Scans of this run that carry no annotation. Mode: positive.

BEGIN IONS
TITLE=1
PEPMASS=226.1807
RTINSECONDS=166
209.1591 999
179.1032 681
165.0535 579
116.0767 516
86.0580 509
121.0329 471
209.1356 458
123.0835 439
131.0844 439
167.1002 439
END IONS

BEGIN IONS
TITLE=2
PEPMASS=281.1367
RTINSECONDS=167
281.1385 999
259.0454 181
279.1467 178
263.2253 173
247.1569 170
244.1424 156
263.0993 136
187.1500 128
263.1215 128
225.0971 109
END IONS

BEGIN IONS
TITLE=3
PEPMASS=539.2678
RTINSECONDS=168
539.2675 999
337.1106 153
297.1673 117
249.1147 99
267.1516 99
409.0431 94
174.0279 91
292.1334 90
223.0818 82
166.0987 79
END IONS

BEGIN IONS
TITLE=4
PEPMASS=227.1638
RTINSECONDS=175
209.1518 999
227.1615 951
127.1140 508
151.1112 312
210.1574 262
109.1003 242
127.0782 156
191.1343 154
149.0611 145
167.0799 140
END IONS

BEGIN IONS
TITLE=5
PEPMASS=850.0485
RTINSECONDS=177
807.9926 999
807.9270 475
808.9990 357
787.9998 206
675.9720 204
337.9368 136
248.9139 126
468.4220 124
295.0507 121
676.9866 118
END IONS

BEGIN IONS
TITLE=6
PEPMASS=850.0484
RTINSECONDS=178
807.9941 999
808.9914 258
693.9494 191
533.1661 189
675.9641 187
807.8726 183
451.9525 172
330.1223 169
299.9231 154
563.9564 147
END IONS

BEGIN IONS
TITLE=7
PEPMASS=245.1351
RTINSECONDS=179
245.1344 999
227.1226 149
189.1107 130
125.0962 95
97.1043 63
109.0980 59
190.1179 55
163.0264 40
107.0893 30
189.0517 25
END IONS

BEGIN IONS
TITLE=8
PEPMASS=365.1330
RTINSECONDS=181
365.1279 999
346.1232 127
209.0193 125
139.0172 120
167.0687 110
186.1010 101
181.1356 94
347.0800 92
251.0922 87
307.2062 86
END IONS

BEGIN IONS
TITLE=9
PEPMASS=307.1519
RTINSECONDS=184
307.1502 999
218.0290 186
271.1555 169
93.0721 138
247.0842 128
97.0165 111
149.0978 106
289.1410 106
223.0912 104
129.0965 102
END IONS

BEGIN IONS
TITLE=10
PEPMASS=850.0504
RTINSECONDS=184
807.9992 999
850.0509 414
807.8918 184
808.9894 183
319.9337 139
807.8450 130
675.9760 107
327.1963 99
544.9798 98
241.0745 96
END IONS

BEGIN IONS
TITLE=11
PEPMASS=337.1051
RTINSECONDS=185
337.1102 999
320.1490 56
189.1122 54
319.1799 46
214.1382 45
227.1276 40
335.1507 40
181.0768 39
277.1410 33
180.0659 32
END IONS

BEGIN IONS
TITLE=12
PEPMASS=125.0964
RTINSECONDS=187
125.0989 999
97.1035 213
107.0874 39
95.0713 33
83.9134 26
END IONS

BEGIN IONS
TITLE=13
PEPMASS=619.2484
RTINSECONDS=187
431.1353 999
261.0413 604
432.1342 360
307.1508 192
413.1112 171
433.1400 144
414.1106 116
243.0277 112
429.1330 101
431.1984 97
END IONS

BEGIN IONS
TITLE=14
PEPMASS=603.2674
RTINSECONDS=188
415.1612 999
263.0795 260
416.1664 253
227.0530 154
245.0618 115
569.1873 57
264.0873 53
433.1872 52
181.0483 47
209.0396 44
END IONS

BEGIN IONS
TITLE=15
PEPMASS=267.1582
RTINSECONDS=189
267.1556 999
209.1117 440
249.1492 340
249.1220 204
119.0580 169
181.0902 164
163.0769 162
159.0470 160
146.1052 156
107.0533 151
END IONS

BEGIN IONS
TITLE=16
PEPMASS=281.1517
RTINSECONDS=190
187.1114 999
107.0503 631
147.0784 350
107.0332 260
245.1552 244
161.0992 208
105.0775 189
188.1111 187
166.9515 146
177.0800 138
END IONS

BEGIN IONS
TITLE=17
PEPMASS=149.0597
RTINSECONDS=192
149.0616 999
105.0337 249
END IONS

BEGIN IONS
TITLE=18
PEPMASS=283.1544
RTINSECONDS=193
265.2479 999
195.1786 912
265.1384 861
191.0977 837
111.1091 762
105.0438 737
267.2657 737
188.1222 724
85.0989 712
123.1138 699
END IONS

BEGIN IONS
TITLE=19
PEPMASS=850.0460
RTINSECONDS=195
807.9944 999
850.0455 371
808.9948 167
296.1481 140
675.9786 115
299.9079 101
161.0291 97
248.1000 96
348.9892 90
245.9113 88
END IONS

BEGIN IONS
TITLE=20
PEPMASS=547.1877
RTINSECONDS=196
337.1037 999
338.1019 193
181.0507 130
233.0796 122
339.1299 52
337.1899 38
185.0790 32
337.0081 31
END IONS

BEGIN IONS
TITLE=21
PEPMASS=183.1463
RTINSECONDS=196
183.1499 999
156.1346 711
157.1401 92
157.1254 62
167.1233 58
110.0329 50
159.9731 35
131.9759 34
END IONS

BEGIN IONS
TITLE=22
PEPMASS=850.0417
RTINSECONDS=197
808.0078 999
807.9785 860
850.0513 479
808.9613 309
807.8975 228
675.9650 221
847.4564 194
175.9917 164
181.0435 150
543.9648 149
END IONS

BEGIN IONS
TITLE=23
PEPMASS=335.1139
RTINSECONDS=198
105.0339 999
230.0690 736
285.0637 674
267.0515 520
160.9897 346
197.0164 225
150.0616 203
179.0061 195
225.0216 178
231.0717 152
END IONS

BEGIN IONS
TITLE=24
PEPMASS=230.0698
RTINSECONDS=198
105.0330 999
207.0494 291
215.0092 245
150.0646 236
150.0460 213
215.0247 204
160.9977 201
212.1087 199
210.1658 169
211.1368 150
END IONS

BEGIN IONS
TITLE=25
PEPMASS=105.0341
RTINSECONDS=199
105.0338 999
95.0509 133
END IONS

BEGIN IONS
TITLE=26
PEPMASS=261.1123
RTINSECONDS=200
227.1263 999
181.1341 243
198.1066 239
196.1024 215
225.1508 208
100.0508 187
163.1015 184
175.1016 184
219.0831 184
147.0797 177
END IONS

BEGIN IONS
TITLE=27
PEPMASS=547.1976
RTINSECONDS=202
337.1049 999
338.1084 226
233.0802 121
339.1126 73
321.0771 52
335.1856 52
103.1035 51
263.0717 50
234.0799 50
215.1157 44
END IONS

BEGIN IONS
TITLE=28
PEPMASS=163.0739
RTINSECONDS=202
163.0777 999
105.0349 403
131.0485 225
144.1017 131
END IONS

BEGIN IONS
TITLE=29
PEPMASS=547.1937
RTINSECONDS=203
337.1015 999
233.0864 163
338.1024 130
337.0482 110
338.0726 95
335.1649 67
221.1136 42
321.0458 42
371.1987 42
339.0926 41
END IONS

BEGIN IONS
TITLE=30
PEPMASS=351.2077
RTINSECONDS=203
351.2071 999
349.1606 353
235.0963 285
333.2012 263
235.0757 231
166.0928 171
110.9724 163
335.2200 163
278.1813 157
297.1548 155
END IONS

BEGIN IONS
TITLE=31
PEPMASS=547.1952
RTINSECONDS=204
337.1028 999
233.0764 237
338.1009 118
335.1731 107
223.0914 55
267.1649 43
237.1069 40
234.0791 39
85.0316 37
221.1376 37
END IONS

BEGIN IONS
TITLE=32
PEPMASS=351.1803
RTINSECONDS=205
235.0911 999
349.1948 799
248.1626 586
333.2116 513
123.0275 373
321.1996 353
122.0563 346
293.1378 340
332.2005 340
331.1221 333
END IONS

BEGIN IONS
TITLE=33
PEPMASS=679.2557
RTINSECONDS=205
365.1392 999
337.1026 658
366.1399 299
335.1875 115
351.1745 114
367.1958 98
338.1117 86
318.1340 64
363.1861 62
451.2657 59
END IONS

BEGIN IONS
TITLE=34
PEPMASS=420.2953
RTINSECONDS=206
420.2967 999
229.1430 656
233.0774 508
344.2059 271
359.1967 247
283.0658 244
404.2068 220
240.0887 216
339.1049 216
182.0465 203
END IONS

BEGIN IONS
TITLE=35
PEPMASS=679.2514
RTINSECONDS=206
365.1370 999
366.1418 530
337.1041 497
338.1104 194
351.1614 163
335.1760 159
351.1919 109
181.0981 89
171.1260 85
363.1841 81
END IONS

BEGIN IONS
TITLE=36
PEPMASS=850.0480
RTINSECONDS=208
808.0049 999
850.0576 279
809.0205 257
675.9828 189
675.9435 133
462.0091 130
543.9269 112
349.9409 110
339.9446 108
807.8519 107
END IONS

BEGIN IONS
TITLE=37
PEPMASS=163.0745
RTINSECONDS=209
163.0742 999
162.2206 35
END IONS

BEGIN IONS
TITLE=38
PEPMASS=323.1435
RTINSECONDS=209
323.1450 999
321.1550 154
111.0695 103
250.0279 87
283.1053 84
163.0779 82
159.1054 80
249.1325 80
273.0400 76
293.1904 72
END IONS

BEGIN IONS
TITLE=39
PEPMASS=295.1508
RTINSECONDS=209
295.1476 999
276.1671 228
209.1109 201
170.1210 177
187.1152 177
168.0773 174
181.0932 163
125.0604 158
255.0851 158
276.2104 155
END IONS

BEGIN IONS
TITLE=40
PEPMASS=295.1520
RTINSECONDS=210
295.1548 999
293.1769 215
277.1772 162
277.2016 152
249.2309 132
160.9962 126
121.0909 116
279.1278 116
193.1253 114
175.0988 112
END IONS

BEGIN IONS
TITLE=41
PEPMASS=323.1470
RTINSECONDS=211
323.1490 999
179.1115 641
157.1054 616
267.1962 600
288.1720 550
93.0661 491
99.0605 466
181.0905 466
209.0892 466
137.1340 458
END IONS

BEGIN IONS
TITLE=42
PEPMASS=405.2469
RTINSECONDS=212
203.1255 999
163.0757 516
185.1057 452
225.1114 360
233.0669 332
167.0916 325
277.1016 304
135.0777 272
240.1518 236
308.0788 215
END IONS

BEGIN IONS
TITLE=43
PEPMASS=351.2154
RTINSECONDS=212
351.2183 999
349.1645 458
289.1429 194
245.1205 191
276.1340 162
335.2041 154
227.0612 148
194.0846 145
290.2213 140
175.1290 132
END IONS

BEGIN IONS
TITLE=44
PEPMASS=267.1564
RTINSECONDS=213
267.1548 999
183.1075 395
234.1193 226
261.0862 208
251.1937 202
191.1007 193
114.0884 170
248.2449 166
203.1018 158
265.2594 158
END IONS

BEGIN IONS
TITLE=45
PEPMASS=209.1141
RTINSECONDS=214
209.1145 999
149.0603 361
105.0333 309
181.0890 216
106.0754 123
190.1133 95
103.9358 93
192.1362 73
END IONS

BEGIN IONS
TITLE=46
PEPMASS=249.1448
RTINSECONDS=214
249.1449 999
95.0880 113
169.0250 105
169.0763 105
149.0788 86
233.1383 83
241.0737 71
170.0653 58
191.1137 58
161.0755 56
END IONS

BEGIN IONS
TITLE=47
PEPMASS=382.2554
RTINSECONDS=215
382.2562 999
290.2195 196
290.1928 144
308.2007 115
209.1166 108
225.0799 100
187.1337 79
196.0958 75
123.0246 73
173.0799 72
END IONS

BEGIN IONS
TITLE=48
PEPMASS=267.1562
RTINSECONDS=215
267.1559 999
247.1653 317
192.0891 274
197.0847 224
183.1080 214
231.1434 198
265.1689 195
190.0877 185
123.1248 178
105.0653 168
END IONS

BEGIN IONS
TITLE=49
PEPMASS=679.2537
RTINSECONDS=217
365.1317 999
337.1008 899
366.1516 196
631.2053 115
338.1107 86
337.0242 86
365.1864 84
338.0651 68
367.2076 63
366.1166 59
END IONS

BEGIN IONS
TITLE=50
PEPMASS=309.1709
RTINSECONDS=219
291.1924 999
292.1694 790
307.2236 548
193.1541 503
193.0834 483
282.2409 477
229.0535 470
229.1680 470
139.0999 464
99.0468 418
END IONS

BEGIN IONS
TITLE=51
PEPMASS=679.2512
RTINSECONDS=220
365.1322 999
337.1066 618
366.1419 352
338.1012 154
365.1880 139
131.0878 85
367.1363 78
363.1706 73
338.0521 66
365.0125 63
END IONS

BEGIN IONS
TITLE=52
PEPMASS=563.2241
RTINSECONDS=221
337.1062 999
338.1070 280
249.1087 182
335.1931 106
249.0820 68
561.2536 58
250.1070 50
355.0154 49
240.1900 45
335.1471 44
END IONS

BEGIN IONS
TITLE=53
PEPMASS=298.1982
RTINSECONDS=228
298.1956 999
264.1643 416
281.1748 378
264.1196 277
155.1092 264
198.0920 264
257.2518 248
167.1542 231
155.0222 227
107.0822 222
END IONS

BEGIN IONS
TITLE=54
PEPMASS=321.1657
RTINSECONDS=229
321.1636 999
159.1031 240
165.0895 226
287.1290 209
178.0923 200
201.0910 200
303.1798 192
221.1443 183
211.0283 177
124.0395 175
END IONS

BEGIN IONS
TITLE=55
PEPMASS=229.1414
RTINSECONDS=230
211.0851 999
149.0595 902
212.1313 644
151.0736 540
200.9832 540
119.0895 491
216.1016 491
147.0904 451
182.9507 427
103.0628 411
END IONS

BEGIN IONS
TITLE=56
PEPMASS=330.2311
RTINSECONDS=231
149.0588 999
295.1823 584
209.1130 254
211.1165 170
296.2006 144
296.2249 133
130.1073 128
313.2715 126
153.0980 117
181.1437 112
END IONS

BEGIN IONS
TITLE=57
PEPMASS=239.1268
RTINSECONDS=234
239.1246 999
163.0761 190
150.0616 185
192.1228 146
106.0449 139
221.1897 126
189.0975 121
189.1145 121
163.0107 87
127.0706 74
END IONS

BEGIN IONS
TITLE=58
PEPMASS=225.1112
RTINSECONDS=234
225.1073 999
111.0706 325
198.1557 307
167.1099 225
101.0561 197
165.1270 188
214.0450 151
97.0966 133
123.0774 115
167.0129 60
END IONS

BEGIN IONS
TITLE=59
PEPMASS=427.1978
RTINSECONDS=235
427.1974 999
425.2028 353
266.1137 155
122.0289 141
351.1648 139
335.2358 135
291.1078 133
213.1399 130
292.0993 128
83.0562 126
END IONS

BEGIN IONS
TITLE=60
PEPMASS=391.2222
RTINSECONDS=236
373.2203 999
355.2093 339
231.1197 276
217.1449 265
213.1161 250
391.2202 248
245.1366 142
175.0952 141
389.2138 123
389.1904 102
END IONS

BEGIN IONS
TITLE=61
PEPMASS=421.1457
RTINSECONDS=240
421.1465 999
419.2436 109
269.1607 49
351.2499 43
269.1837 41
229.1700 39
229.1316 34
167.1104 32
351.2086 31
192.0478 30
END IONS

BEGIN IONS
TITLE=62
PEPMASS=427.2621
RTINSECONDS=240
183.1000 999
425.2065 858
258.1217 745
163.0876 701
230.1271 701
425.2745 692
241.0764 675
123.1147 666
255.1198 613
177.1207 604
END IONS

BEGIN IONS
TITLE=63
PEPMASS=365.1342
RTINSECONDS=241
365.1301 999
170.1531 112
363.2231 63
360.1845 61
363.1803 61
291.1382 47
110.1031 47
238.0779 45
276.1215 44
169.0771 39
END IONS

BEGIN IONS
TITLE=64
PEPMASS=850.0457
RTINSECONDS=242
807.9941 999
850.0521 494
808.9731 263
675.9603 260
675.9902 220
807.8812 217
245.9251 150
81.0262 147
675.8678 142
451.9658 133
END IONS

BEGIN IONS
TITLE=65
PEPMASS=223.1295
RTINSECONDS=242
143.1087 999
206.1438 444
81.0493 366
213.0901 359
215.0285 340
105.0335 320
134.0866 274
178.0667 261
207.1419 248
END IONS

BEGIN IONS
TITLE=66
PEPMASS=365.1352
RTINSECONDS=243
365.1304 999
363.2248 684
363.1893 388
197.0084 274
213.1342 205
127.1141 192
105.0352 189
167.1411 189
91.0569 186
170.1514 183
END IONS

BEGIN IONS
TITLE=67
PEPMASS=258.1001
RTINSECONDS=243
215.0265 999
163.0746 593
105.0317 528
258.0994 438
164.0809 370
106.0398 264
200.9948 232
197.0077 219
171.0586 180
165.0651 147
END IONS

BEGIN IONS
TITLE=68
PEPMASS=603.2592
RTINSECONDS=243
365.1346 999
366.1397 272
261.1052 204
365.0893 152
367.1384 75
262.1129 74
369.2041 36
366.0954 31
189.1015 30
367.2070 30
END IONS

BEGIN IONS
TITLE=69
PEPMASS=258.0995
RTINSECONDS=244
164.0804 999
249.1152 421
239.1181 405
240.1274 353
173.1575 293
164.0576 285
105.0343 281
95.0898 277
164.1056 277
106.0356 265
END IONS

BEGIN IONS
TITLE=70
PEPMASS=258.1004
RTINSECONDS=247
164.0821 999
163.0709 896
215.0166 765
239.1182 624
197.0070 443
105.0279 403
209.0752 356
240.1289 340
117.0869 337
216.0267 306
END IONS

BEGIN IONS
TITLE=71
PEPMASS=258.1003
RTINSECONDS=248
164.0805 999
215.0176 719
105.0368 531
258.0999 429
178.9969 404
241.1738 353
240.1155 344
165.0893 332
195.0546 276
214.9746 276
END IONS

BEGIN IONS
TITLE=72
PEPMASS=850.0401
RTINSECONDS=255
808.0017 999
850.0348 571
807.9570 556
675.9821 243
175.9862 168
216.9507 162
808.9962 160
317.9437 122
808.9646 122
809.9831 122
END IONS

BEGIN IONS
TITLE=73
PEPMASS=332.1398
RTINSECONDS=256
149.0574 999
330.2635 161
277.1905 141
277.2277 117
105.0400 116
149.0278 112
279.2404 102
298.1855 99
316.1960 94
271.1357 89
END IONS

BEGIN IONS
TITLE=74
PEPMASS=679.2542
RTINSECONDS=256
365.1378 999
337.1022 535
366.1328 303
338.1040 191
365.0630 130
163.0747 109
677.3720 90
248.1188 66
84.0434 59
207.1274 58
END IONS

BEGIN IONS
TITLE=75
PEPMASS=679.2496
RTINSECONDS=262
365.1306 999
337.1074 490
366.1335 228
367.2050 72
338.1030 68
369.2077 63
337.0500 58
366.0686 54
202.1384 51
97.0685 48
END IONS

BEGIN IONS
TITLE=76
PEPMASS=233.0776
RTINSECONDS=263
233.0752 999
109.0862 133
150.0743 102
105.0230 98
106.0388 82
163.0642 79
221.0637 77
217.1178 73
210.9971 57
END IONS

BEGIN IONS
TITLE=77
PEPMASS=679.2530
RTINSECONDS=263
365.1349 999
337.1026 347
366.1400 175
366.1205 168
338.1151 84
353.2203 61
351.2128 60
293.1929 58
259.1198 56
331.2388 55
END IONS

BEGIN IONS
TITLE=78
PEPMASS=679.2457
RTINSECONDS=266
365.1329 999
337.1023 538
366.1460 180
338.1107 165
351.2134 145
366.0962 116
353.2268 106
285.1044 78
365.2119 78
367.2173 77
END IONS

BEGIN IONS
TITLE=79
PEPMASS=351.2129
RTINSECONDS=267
351.2121 999
349.1826 130
189.0828 81
271.0952 79
335.1287 77
336.1735 75
275.0602 74
155.0933 71
163.1254 71
204.1341 71
END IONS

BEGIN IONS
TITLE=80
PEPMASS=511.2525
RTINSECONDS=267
511.2485 999
245.1410 277
473.2830 246
383.1927 224
446.2470 193
345.1931 176
277.1694 174
197.0830 172
337.2554 172
495.2517 169
END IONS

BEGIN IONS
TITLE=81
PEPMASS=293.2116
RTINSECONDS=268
93.0704 999
277.2093 963
99.0606 939
189.1271 890
107.0891 854
163.1152 842
177.1266 842
215.0681 794
259.1997 770
229.1121 746
END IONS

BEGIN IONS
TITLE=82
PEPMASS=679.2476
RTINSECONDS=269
365.1339 999
337.1016 804
366.1341 342
351.2114 181
367.1167 172
353.2263 128
338.0876 123
338.1125 101
337.0346 96
368.1121 79
END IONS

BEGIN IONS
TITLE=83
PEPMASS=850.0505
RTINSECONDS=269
808.0020 999
850.0443 573
675.9747 203
809.0026 146
533.2537 130
807.7590 118
519.2576 98
309.1591 89
392.2711 86
509.3133 80
END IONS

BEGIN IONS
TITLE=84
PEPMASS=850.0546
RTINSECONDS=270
807.9952 999
808.9863 325
807.8982 239
808.9290 141
339.9219 133
311.0692 117
369.1918 111
675.9640 104
848.4114 102
249.1481 98
END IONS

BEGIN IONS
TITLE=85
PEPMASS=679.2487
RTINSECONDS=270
365.1364 999
337.1062 501
366.1316 295
366.0902 104
338.1144 99
381.0998 83
363.1788 77
351.2217 67
411.2176 61
95.0489 58
END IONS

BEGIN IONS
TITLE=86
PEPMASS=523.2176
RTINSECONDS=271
523.2125 999
337.1036 257
463.1648 212
506.3147 173
365.1573 171
463.1915 160
97.9967 158
339.1944 158
211.1741 154
207.1011 151
END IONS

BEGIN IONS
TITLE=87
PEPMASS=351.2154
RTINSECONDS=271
351.2122 999
349.2053 312
349.1834 293
211.1086 172
194.1063 163
333.2283 163
333.1918 161
168.0969 156
261.2105 156
331.1911 156
END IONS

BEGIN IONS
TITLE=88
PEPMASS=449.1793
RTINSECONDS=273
447.1949 999
447.2977 934
447.2365 805
156.1087 786
150.1340 731
412.2532 657
261.1384 629
303.1573 611
331.1278 611
119.0520 601
END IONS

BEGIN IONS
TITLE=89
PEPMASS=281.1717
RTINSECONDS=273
281.1738 999
108.0698 353
93.0770 311
201.0893 298
246.2275 298
125.0907 256
179.1359 256
101.0748 252
181.1220 252
263.1414 248
END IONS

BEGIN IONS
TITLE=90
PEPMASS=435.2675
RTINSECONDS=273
433.2224 999
173.1139 899
417.2752 749
209.1199 699
417.2403 699
404.2005 679
246.1404 669
432.2816 669
113.0576 659
232.1348 659
END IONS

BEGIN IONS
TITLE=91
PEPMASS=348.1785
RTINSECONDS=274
348.1799 999
211.1268 360
172.1359 306
291.0983 260
119.0842 253
96.0974 245
230.1559 241
329.1197 234
277.2230 226
157.1044 218
END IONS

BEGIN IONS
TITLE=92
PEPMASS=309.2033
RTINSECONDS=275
291.1927 999
194.1261 640
293.1901 516
273.1717 483
274.1909 483
293.2068 483
273.1491 457
291.1429 457
307.1903 450
175.0964 444
END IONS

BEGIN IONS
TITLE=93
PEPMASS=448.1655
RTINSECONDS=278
229.0704 999
446.2532 579
113.0685 516
121.0279 477
182.0876 465
446.2956 452
367.1631 426
445.3265 420
217.1449 414
109.0854 401
END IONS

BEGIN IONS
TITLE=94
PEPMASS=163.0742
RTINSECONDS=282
163.0779 999
105.0384 646
105.0125 260
104.9858 150
138.1302 130
121.0277 106
END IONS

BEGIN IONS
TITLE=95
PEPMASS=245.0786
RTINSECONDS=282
245.0767 999
243.1925 59
END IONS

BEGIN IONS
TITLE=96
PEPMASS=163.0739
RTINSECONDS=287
105.0287 999
161.3399 91
END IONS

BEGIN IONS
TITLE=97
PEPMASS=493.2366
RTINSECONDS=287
493.2401 999
187.0979 331
335.1954 308
293.1796 257
257.1854 222
209.1469 212
303.0228 212
143.0918 209
491.2246 206
219.1520 199
END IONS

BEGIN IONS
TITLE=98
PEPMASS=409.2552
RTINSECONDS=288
409.2593 999
233.1532 367
391.2128 249
149.0460 195
286.0245 193
321.2266 187
235.1443 185
167.0867 182
171.1154 179
369.1690 179
END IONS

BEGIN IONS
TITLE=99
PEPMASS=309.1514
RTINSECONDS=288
309.1478 999
293.1980 164
291.2017 157
162.0572 149
235.0743 123
207.0831 110
307.1347 106
274.1897 103
179.1146 98
267.0961 98
END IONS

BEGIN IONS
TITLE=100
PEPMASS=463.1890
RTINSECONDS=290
443.2511 999
461.3415 933
233.0708 552
243.0886 526
141.0951 513
99.0793 480
444.2594 480
461.3127 480
169.0505 473
461.2020 460
END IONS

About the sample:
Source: Homo sapiens
Acquired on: maXis
Study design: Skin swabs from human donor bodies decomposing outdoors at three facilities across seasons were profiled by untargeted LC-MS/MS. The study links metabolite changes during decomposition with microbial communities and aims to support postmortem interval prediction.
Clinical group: deceased
Material: skin swab
Method: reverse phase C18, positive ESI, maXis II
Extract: 80% methanol
Treatment: decomposition of donor body outdoors
Title: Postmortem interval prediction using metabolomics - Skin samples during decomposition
